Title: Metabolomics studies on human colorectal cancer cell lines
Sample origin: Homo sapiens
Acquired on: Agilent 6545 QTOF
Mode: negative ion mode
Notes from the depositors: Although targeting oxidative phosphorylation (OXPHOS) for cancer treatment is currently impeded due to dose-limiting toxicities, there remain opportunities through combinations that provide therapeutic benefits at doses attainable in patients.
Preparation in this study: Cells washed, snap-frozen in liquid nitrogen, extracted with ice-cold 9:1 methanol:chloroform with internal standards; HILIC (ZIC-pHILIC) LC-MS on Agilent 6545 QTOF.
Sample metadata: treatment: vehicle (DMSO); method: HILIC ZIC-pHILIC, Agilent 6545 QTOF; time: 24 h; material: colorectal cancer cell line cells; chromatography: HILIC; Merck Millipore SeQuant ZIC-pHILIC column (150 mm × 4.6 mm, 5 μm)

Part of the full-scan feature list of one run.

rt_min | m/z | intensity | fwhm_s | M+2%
23.53 | 310.876 | 2.4e3 | 16 | -
23.53 | 144.992 | 2.2e3 | 27 | -
23.54 | 352.859 | 2.5e3 | 25 | -
23.55 | 156.947 | 9.1e3 | 62 | -
23.55 | 234.939 | 3.9e3 | 5 | -
23.55 | 259.921 | 2.2e3 | 168 | -
23.57 | 214.914 | 3.6e3 | 97 | -
23.57 | 138.941 | 2.8e3 | 36 | -
23.57 | 281.003 | 2.1e3 | 26 | -
23.59 | 310.923 | 4.4e3 | 5 | -
23.62 | 311.902 | 2.2e3 | 40 | -
23.66 | 164.984 | 4.3e3 | 213 | -
23.66 | 202.943 | 2.5e3 | 44 | -
23.66 | 336.919 | 2.1e3 | 49 | -
23.67 | 313.952 | 3.4e3 | 39 | -
23.68 | 96.980 | 8.7e3 | 291 | -
23.68 | 120.053 | 4.9e3 | 22 | -
23.68 | 133.014 | 2.3e3 | 80 | -
23.69 | 137.936 | 3.9e3 | 85 | -
23.69 | 326.031 | 2.8e3 | 76 | -
23.70 | 435.108 | 2.7e3 | 5 | -
23.70 | 293.911 | 2.3e3 | 29 | -
23.74 | 228.931 | 3.2e3 | 113 | -
23.74 | 178.911 | 2.7e3 | 26 | -
23.75 | 178.893 | 2.1e3 | 10 | -
23.76 | 174.971 | 8.0e3 | 7 | -
23.76 | 191.036 | 2.5e3 | 55 | -
23.77 | 96.990 | 4.5e3 | 3 | -
23.77 | 78.978 | 3.1e3 | 65 | -
23.78 | 234.941 | 3.5e3 | 43 | -
23.79 | 242.982 | 2.1e3 | 11 | -
23.80 | 255.232 | 2.2e3 | 45 | -
23.80 | 270.909 | 2.1e3 | 8 | -
23.81 | 417.095 | 7.6e3 | 20 | -
23.83 | 128.021 | 2.3e3 | 62 | -
23.83 | 197.909 | 2.2e3 | 9 | -
23.87 | 204.934 | 2.2e3 | 30 | -
23.90 | 178.911 | 2.9e3 | 9 | -
23.92 | 351.861 | 3.8e3 | 49 | -
23.94 | 435.106 | 2.2e3 | 12 | -
23.95 | 352.860 | 3.5e3 | 62 | -
23.98 | 428.838 | 2.7e3 | 50 | -
23.99 | 189.031 | 2.3e3 | 11 | -
24.01 | 350.882 | 6.0e3 | 23 | -
24.03 | 197.905 | 2.6e3 | 16 | -
24.04 | 118.941 | 2.4e3 | 5 | -
24.06 | 197.908 | 2.8e3 | 9 | -
24.06 | 188.956 | 2.1e3 | 11 | -
24.07 | 174.901 | 3.2e3 | 40 | -
24.07 | 160.894 | 2.1e3 | 53 | -
24.08 | 114.934 | 8.0e3 | 58 | -
24.08 | 1116.907 | 2.2e3 | 112 | -
24.10 | 258.940 | 4.6e3 | 55 | -
24.12 | 233.942 | 3.6e3 | 26 | -
24.13 | 350.881 | 6.0e3 | 20 | -
24.14 | 270.888 | 4.7e3 | 50 | -
24.15 | 120.053 | 5.0e3 | 32 | -
24.16 | 418.098 | 2.2e3 | 17 | -
24.19 | 156.959 | 4.2e3 | 8 | -
24.20 | 270.908 | 2.8e3 | 34 | -
24.20 | 257.924 | 2.2e3 | 18 | -
24.21 | 159.892 | 9.1e3 | 57 | -
24.21 | 138.942 | 2.1e3 | 6 | -
24.22 | 192.927 | 8.9e3 | 63 | -
24.22 | 114.947 | 4.1e3 | 55 | -
24.22 | 310.876 | 2.2e3 | 3 | -
24.23 | 239.158 | 3.0e3 | 66 | -
24.24 | 177.912 | 4.3e3 | 34 | -
24.25 | 99.938 | 1.1e4 | 60 | -
24.25 | 97.932 | 2.2e3 | 30 | -
24.29 | 118.930 | 4.7e3 | 55 | -
24.29 | 178.910 | 3.2e3 | 35 | -
24.29 | 435.106 | 2.3e3 | 9 | -
24.30 | 274.884 | 9.4e3 | 63 | -
24.30 | 1037.929 | 4.1e3 | 59 | -
24.31 | 117.942 | 7.6e3 | 57 | -
24.31 | 1115.906 | 5.1e3 | 135 | -
24.31 | 159.908 | 4.1e3 | 58 | -
24.31 | 78.977 | 2.8e3 | 23 | -
24.33 | 352.097 | 2.6e3 | 15 | -
24.33 | 603.985 | 2.2e3 | 5 | -
24.33 | 122.983 | 2.2e3 | 25 | -
24.37 | 292.911 | 5.1e3 | 8 | -
24.37 | 336.899 | 3.4e3 | 18 | -
24.39 | 178.894 | 3.8e3 | 35 | -
24.43 | 257.925 | 2.3e3 | 19 | -
24.43 | 313.952 | 2.2e3 | 18 | -
24.46 | 177.912 | 3.4e3 | 10 | -
24.46 | 603.986 | 2.1e3 | 5 | -
24.48 | 336.918 | 2.1e3 | 7 | -
24.49 | 292.911 | 4.7e3 | 7 | -
24.54 | 408.898 | 4.8e3 | 7 | -
24.54 | 407.925 | 3.5e3 | 7 | -
24.56 | 336.900 | 2.6e3 | 3 | -
24.57 | 233.942 | 2.5e3 | 16 | -
24.59 | 350.881 | 3.8e3 | 30 | -
24.60 | 306.097 | 2.3e3 | 38 | -
24.61 | 189.032 | 2.4e3 | 30 | -
24.65 | 352.097 | 2.5e3 | 11 | -
24.65 | 225.004 | 2.1e3 | 34 | -
24.66 | 418.098 | 2.6e3 | 9 | -
24.66 | 234.929 | 2.2e3 | 9 | -
24.67 | 112.937 | 5.6e3 | 19 | -
24.67 | 112.951 | 2.4e3 | 19 | -
24.68 | 242.979 | 2.7e3 | 24 | -
24.69 | 177.898 | 4.5e3 | 30 | -
24.69 | 120.053 | 3.9e3 | 3 | -
24.69 | 146.040 | 3.4e3 | 172 | -
24.73 | 234.924 | 2.1e3 | 11 | -
24.74 | 418.076 | 5.0e3 | 353 | -
24.75 | 329.092 | 2.4e3 | 112 | -
24.75 | 156.959 | 2.1e3 | 14 | -
24.76 | 198.955 | 9.9e3 | 28 | -
24.78 | 196.921 | 7.3e3 | 4 | -
24.78 | 344.062 | 2.1e3 | 18 | -
24.81 | 197.964 | 2.7e3 | 5 | -
24.83 | 335.041 | 2.1e3 | 16 | -
24.85 | 197.959 | 2.9e3 | 24 | -
24.85 | 326.032 | 2.9e3 | 19 | -
24.85 | 314.886 | 2.3e3 | 83 | -
24.86 | 258.941 | 3.3e3 | 6 | -
24.86 | 189.030 | 2.4e3 | 7 | -
24.86 | 178.906 | 2.3e3 | 16 | -
24.88 | 174.957 | 3.2e3 | 14 | -
24.91 | 409.924 | 2.3e3 | 5 | -
24.91 | 177.912 | 2.1e3 | 4 | -
24.93 | 198.960 | 9.1e3 | 5 | -
24.93 | 426.078 | 2.4e3 | 39 | -
24.97 | 254.918 | 2.1e3 | 24 | -
25.00 | 165.036 | 2.2e3 | 44 | -
25.01 | 417.096 | 1.0e4 | 17 | -
25.01 | 232.926 | 8.9e3 | 11 | -
25.03 | 198.968 | 7.0e3 | 19 | -
25.03 | 330.922 | 3.1e3 | 18 | -
25.03 | 344.062 | 2.1e3 | 16 | -
25.04 | 409.922 | 2.7e3 | 3 | -
25.08 | 310.916 | 4.4e3 | 7 | -
25.08 | 418.099 | 2.7e3 | 23 | -
25.08 | 197.961 | 2.5e3 | 4 | -
25.09 | 189.032 | 2.7e3 | 28 | -
25.10 | 145.113 | 3.8e3 | 19 | -
25.11 | 145.098 | 7.3e3 | 18 | -
25.11 | 89.000 | 2.3e3 | 51 | -
25.13 | 174.959 | 2.8e3 | 8 | -
25.16 | 273.883 | 5.9e3 | 20 | -
25.17 | 96.990 | 4.0e3 | 7 | -
25.17 | 342.024 | 2.5e3 | 70 | -
25.18 | 171.013 | 2.1e3 | 50 | -
25.19 | 197.973 | 2.3e3 | 7 | -
25.20 | 486.902 | 5.6e3 | 5 | -
25.23 | 177.900 | 2.9e3 | 5 | -
25.23 | 189.033 | 2.4e3 | 4 | -
25.25 | 335.034 | 2.2e3 | 4 | -
25.26 | 418.099 | 2.4e3 | 9 | -
25.26 | 257.924 | 2.3e3 | 32 | -
25.28 | 178.910 | 2.6e3 | 11 | -
25.29 | 588.881 | 2.7e3 | 3 | -
25.34 | 603.987 | 2.5e3 | 8 | -
25.34 | 326.051 | 2.1e3 | 3 | -
25.36 | 249.993 | 7.1e3 | 24 | -
25.38 | 120.988 | 4.8e3 | 158 | -
25.38 | 197.958 | 3.2e3 | 40 | -
25.39 | 197.972 | 2.2e3 | 7 | -
25.40 | 174.956 | 2.4e3 | 11 | -
25.40 | 376.859 | 2.1e3 | 95 | -
25.43 | 370.885 | 2.1e3 | 21 | -
25.44 | 250.967 | 3.2e3 | 49 | -
25.44 | 177.897 | 2.4e3 | 14 | -
25.45 | 250.947 | 5.5e3 | 147 | -
25.45 | 310.935 | 3.0e3 | 7 | -
25.47 | 466.893 | 4.3e3 | 10 | -
25.47 | 389.914 | 2.7e3 | 39 | -
25.48 | 198.961 | 1.0e4 | 22 | -
25.48 | 335.043 | 2.3e3 | 18 | -
25.50 | 258.940 | 3.9e3 | 60 | -
25.50 | 173.973 | 2.3e3 | 56 | -
25.52 | 177.898 | 2.2e3 | 26 | -
25.54 | 254.919 | 2.1e3 | 48 | -
25.55 | 120.054 | 3.7e3 | 5 | -
25.56 | 196.907 | 6.3e3 | 40 | -
25.57 | 373.082 | 2.5e3 | 191 | -
25.59 | 310.935 | 3.0e3 | 8 | -
25.59 | 418.098 | 2.6e3 | 13 | -
25.62 | 189.031 | 2.4e3 | 34 | -
25.63 | 273.885 | 4.8e3 | 55 | -
25.63 | 544.846 | 3.5e3 | 34 | -
25.63 | 344.062 | 2.2e3 | 9 | -
25.65 | 314.885 | 2.6e3 | 77 | -
25.66 | 242.979 | 2.5e3 | 5 | -
25.69 | 197.973 | 2.1e3 | 16 | -
25.71 | 417.095 | 8.1e3 | 7 | -
25.71 | 120.972 | 5.1e3 | 152 | -
25.73 | 432.900 | 2.3e3 | 5 | -
25.73 | 566.847 | 2.2e3 | 126 | -
25.74 | 250.966 | 2.8e3 | 42 | -
25.75 | 241.966 | 2.1e3 | 7 | -
25.76 | 418.099 | 2.7e3 | 9 | -
25.80 | 487.901 | 2.2e3 | 14 | -
25.81 | 432.898 | 2.1e3 | 9 | -
25.87 | 314.889 | 2.1e3 | 10 | -
25.90 | 191.037 | 6.6e3 | 155 | -
25.91 | 466.892 | 5.5e3 | 7 | -
25.92 | 310.935 | 3.1e3 | 24 | -
25.96 | 249.992 | 4.8e3 | 7 | -
25.96 | 329.924 | 4.1e3 | 120 | -
25.97 | 370.885 | 3.1e3 | 44 | -
25.98 | 330.923 | 4.2e3 | 134 | -
25.98 | 563.884 | 3.5e3 | 4 | -
25.98 | 511.875 | 2.8e3 | 122 | -
25.99 | 432.897 | 2.7e3 | 65 | -
26.00 | 326.033 | 2.6e3 | 9 | -
26.02 | 198.960 | 1.0e4 | 10 | -
26.02 | 111.009 | 2.7e3 | 63 | -
26.03 | 436.109 | 3.6e3 | 5 | -
26.03 | 390.912 | 2.6e3 | 16 | -
26.03 | 238.127 | 2.1e3 | 9 | -
26.06 | 512.873 | 2.4e3 | 112 | -
26.07 | 389.914 | 2.9e3 | 11 | -
26.10 | 329.945 | 2.2e3 | 16 | -
26.11 | 173.120 | 2.6e3 | 22 | -
26.15 | 249.992 | 4.1e3 | 5 | -
26.18 | 173.104 | 5.6e3 | 23 | -
26.18 | 242.979 | 2.1e3 | 30 | -
26.19 | 147.029 | 2.7e3 | 30 | -
26.19 | 434.122 | 2.6e3 | 7 | -
26.20 | 96.960 | 8.5e3 | 99 | -
26.20 | 78.978 | 2.3e3 | 30 | -
26.20 | 467.891 | 2.3e3 | 17 | -
26.21 | 336.898 | 3.9e3 | 102 | -
26.21 | 426.077 | 3.2e3 | 21 | -
26.23 | 326.031 | 2.7e3 | 10 | -
26.24 | 335.039 | 2.3e3 | 22 | -
26.25 | 510.876 | 9.0e3 | 126 | -
26.27 | 249.994 | 4.6e3 | 67 | -
26.27 | 418.097 | 2.8e3 | 9 | -
26.27 | 390.912 | 2.5e3 | 15 | -
26.27 | 336.919 | 2.3e3 | 11 | -
26.28 | 208.042 | 2.8e3 | 90 | -
26.31 | 344.063 | 2.6e3 | 7 | -
26.34 | 411.112 | 3.7e3 | 11 | -
26.34 | 306.097 | 2.2e3 | 37 | -
26.35 | 198.954 | 1.1e4 | 51 | -
26.36 | 389.913 | 3.1e3 | 15 | -
26.36 | 242.979 | 2.3e3 | 43 | -
26.37 | 326.031 | 2.7e3 | 9 | -
26.38 | 198.968 | 7.8e3 | 51 | -
26.38 | 544.870 | 2.8e3 | 9 | -
26.40 | 509.878 | 2.6e3 | 116 | -
26.41 | 466.893 | 6.8e3 | 5 | -
26.41 | 165.018 | 4.0e3 | 154 | -
26.42 | 666.829 | 5.3e3 | 112 | -
26.43 | 587.855 | 3.5e3 | 117 | -
26.43 | 344.062 | 2.9e3 | 18 | -
26.44 | 302.929 | 2.1e3 | 24 | -
26.45 | 197.965 | 2.8e3 | 12 | -
26.46 | 232.925 | 9.4e3 | 16 | -
26.46 | 258.940 | 4.0e3 | 40 | -
26.46 | 174.957 | 2.9e3 | 57 | -
26.47 | 232.942 | 5.5e3 | 16 | -
26.47 | 334.543 | 2.3e3 | 38 | -
26.49 | 570.841 | 3.9e3 | 104 | -
26.49 | 165.036 | 3.1e3 | 159 | -
26.49 | 336.919 | 2.5e3 | 5 | -
26.49 | 121.043 | 2.2e3 | 106 | -
26.50 | 121.029 | 3.5e3 | 120 | -
26.51 | 468.867 | 3.8e3 | 57 | -
26.52 | 196.909 | 2.5e3 | 11 | -
26.54 | 335.039 | 2.6e3 | 24 | -
26.58 | 252.998 | 6.7e3 | 135 | -
26.58 | 197.958 | 3.6e3 | 83 | -
26.58 | 257.925 | 2.4e3 | 72 | -
26.58 | 238.145 | 2.1e3 | 16 | -
26.59 | 336.898 | 4.7e3 | 25 | -
26.61 | 396.869 | 2.1e3 | 5 | -
26.62 | 492.863 | 2.6e3 | 145 | -
26.62 | 302.930 | 2.2e3 | 14 | -
26.63 | 326.030 | 2.7e3 | 7 | -
26.64 | 174.959 | 2.5e3 | 15 | -
26.65 | 174.956 | 2.9e3 | 6 | -
26.67 | 589.852 | 4.7e3 | 116 | -
26.67 | 258.940 | 3.7e3 | 13 | -
26.68 | 198.959 | 1.0e4 | 18 | -
26.68 | 544.872 | 2.5e3 | 9 | -
26.68 | 78.978 | 2.2e3 | 34 | -
26.69 | 240.142 | 2.2e3 | 35 | -
26.70 | 590.851 | 3.8e3 | 118 | -
26.70 | 396.865 | 2.6e3 | 42 | -
26.72 | 251.031 | 3.5e3 | 99 | -
26.72 | 274.912 | 3.3e3 | 7 | -
26.72 | 250.966 | 2.3e3 | 88 | -
26.74 | 390.911 | 2.5e3 | 9 | -
26.74 | 667.829 | 2.4e3 | 111 | -
26.74 | 240.161 | 2.1e3 | 23 | -
26.77 | 342.024 | 2.3e3 | 108 | -
26.77 | 434.122 | 2.3e3 | 5 | -
26.78 | 411.111 | 5.4e3 | 10 | -
26.78 | 241.964 | 2.2e3 | 91 | -
26.79 | 416.087 | 2.5e3 | 83 | -
26.79 | 352.871 | 2.3e3 | 23 | -
26.82 | 344.062 | 3.2e3 | 7 | -
26.85 | 196.910 | 2.2e3 | 12 | -
26.86 | 198.955 | 1.1e4 | 32 | -
26.86 | 603.985 | 2.4e3 | 7 | -
26.87 | 390.890 | 5.4e3 | 158 | -
26.87 | 436.109 | 5.1e3 | 9 | -
26.89 | 336.919 | 3.1e3 | 8 | -
26.89 | 389.914 | 2.8e3 | 5 | -
26.89 | 335.042 | 2.4e3 | 6 | -
26.90 | 240.153 | 2.2e3 | 6 | -
26.91 | 253.018 | 7.9e3 | 145 | -
26.91 | 466.892 | 7.2e3 | 17 | -
26.91 | 640.860 | 3.1e3 | 5 | -
26.91 | 233.038 | 2.2e3 | 24 | -
26.93 | 196.908 | 2.3e3 | 7 | -
26.97 | 334.543 | 2.9e3 | 19 | -
26.98 | 176.911 | 2.2e3 | 12 | -
27.00 | 335.040 | 3.7e3 | 9 | -
27.00 | 426.101 | 2.2e3 | 52 | -
27.03 | 329.092 | 2.7e3 | 98 | -
27.05 | 434.120 | 3.3e3 | 7 | -
27.06 | 417.095 | 9.2e3 | 11 | -
27.06 | 326.036 | 2.8e3 | 26 | -
27.06 | 238.146 | 2.4e3 | 14 | -
27.07 | 208.025 | 6.3e3 | 176 | -
27.07 | 468.867 | 4.0e3 | 77 | -
27.07 | 488.876 | 3.0e3 | 138 | -
27.07 | 603.986 | 2.1e3 | 5 | -
27.08 | 198.969 | 7.3e3 | 19 | -
27.08 | 467.868 | 4.8e3 | 135 | -
27.08 | 336.918 | 3.2e3 | 6 | -
27.09 | 303.543 | 2.5e3 | 37 | -
27.12 | 274.912 | 2.9e3 | 3 | -
27.14 | 466.893 | 7.4e3 | 5 | -
27.14 | 418.099 | 2.4e3 | 20 | -
27.15 | 334.545 | 3.9e3 | 15 | -
27.18 | 173.973 | 2.6e3 | 55 | -
27.20 | 410.900 | 4.0e3 | 162 | -
27.21 | 198.969 | 7.0e3 | 3 | -
27.21 | 156.945 | 2.6e3 | 40 | -
27.21 | 189.047 | 2.5e3 | 18 | -
27.23 | 437.089 | 2.6e3 | 34 | -
27.24 | 426.579 | 2.3e3 | 68 | -
27.24 | 603.985 | 2.3e3 | 5 | -
27.25 | 434.099 | 6.1e3 | 106 | -
27.25 | 544.871 | 3.1e3 | 11 | -
27.26 | 325.046 | 2.3e3 | 9 | -
27.27 | 335.041 | 3.4e3 | 8 | -
27.27 | 306.096 | 2.1e3 | 18 | -
27.31 | 352.870 | 2.4e3 | 18 | -
27.33 | 164.035 | 9.3e3 | 186 | -
27.33 | 164.051 | 4.9e3 | 180 | -
27.34 | 198.969 | 6.8e3 | 5 | -
27.34 | 467.892 | 2.6e3 | 18 | -
27.35 | 326.031 | 3.5e3 | 7 | -
27.35 | 389.913 | 3.0e3 | 16 | -
27.36 | 648.818 | 3.2e3 | 87 | -
27.38 | 334.565 | 2.2e3 | 18 | -
27.39 | 564.855 | 9.2e3 | 129 | -
27.39 | 640.861 | 4.0e3 | 9 | -
27.39 | 641.832 | 3.2e3 | 100 | -
27.39 | 546.843 | 2.1e3 | 78 | -
27.39 | 235.007 | 2.1e3 | 27 | -
27.40 | 417.095 | 9.0e3 | 6 | -
27.40 | 344.041 | 5.9e3 | 151 | -
27.40 | 347.103 | 3.3e3 | 123 | -
27.41 | 466.893 | 7.3e3 | 9 | -
27.41 | 545.844 | 2.5e3 | 91 | -
27.44 | 326.034 | 3.6e3 | 23 | -
27.44 | 251.050 | 2.1e3 | 22 | -
27.45 | 344.062 | 3.2e3 | 5 | -
27.45 | 418.099 | 2.8e3 | 14 | -
27.47 | 409.901 | 7.9e3 | 170 | -
27.47 | 426.078 | 4.8e3 | 89 | -
27.47 | 426.101 | 2.7e3 | 9 | -
27.47 | 240.155 | 2.4e3 | 11 | -
27.48 | 198.955 | 1.0e4 | 20 | -
27.48 | 370.880 | 3.7e3 | 112 | -
27.48 | 306.098 | 2.7e3 | 7 | -
27.49 | 544.845 | 6.6e3 | 120 | -
27.49 | 565.854 | 2.8e3 | 119 | -
27.50 | 410.922 | 2.2e3 | 7 | -
27.52 | 828.985 | 2.2e3 | 5 | -
27.53 | 563.856 | 1.0e4 | 123 | -
27.53 | 544.871 | 3.2e3 | 12 | -
27.53 | 174.971 | 2.8e3 | 7 | -
27.53 | 603.985 | 2.1e3 | 12 | -
27.54 | 640.832 | 8.4e3 | 106 | -
27.54 | 391.093 | 2.7e3 | 123 | -
27.56 | 436.087 | 9.7e3 | 169 | -
27.56 | 352.867 | 2.4e3 | 11 | -
27.57 | 268.009 | 2.6e3 | 207 | -
27.57 | 306.096 | 2.4e3 | 7 | -
27.57 | 249.992 | 2.3e3 | 10 | -
27.57 | 325.539 | 2.3e3 | 42 | -
27.58 | 417.095 | 9.4e3 | 12 | -
27.58 | 233.039 | 2.8e3 | 67 | -
27.58 | 188.109 | 2.1e3 | 12 | -
27.59 | 344.041 | 6.0e3 | 39 | -
27.59 | 189.032 | 4.5e3 | 103 | -
27.59 | 208.042 | 3.1e3 | 95 | -
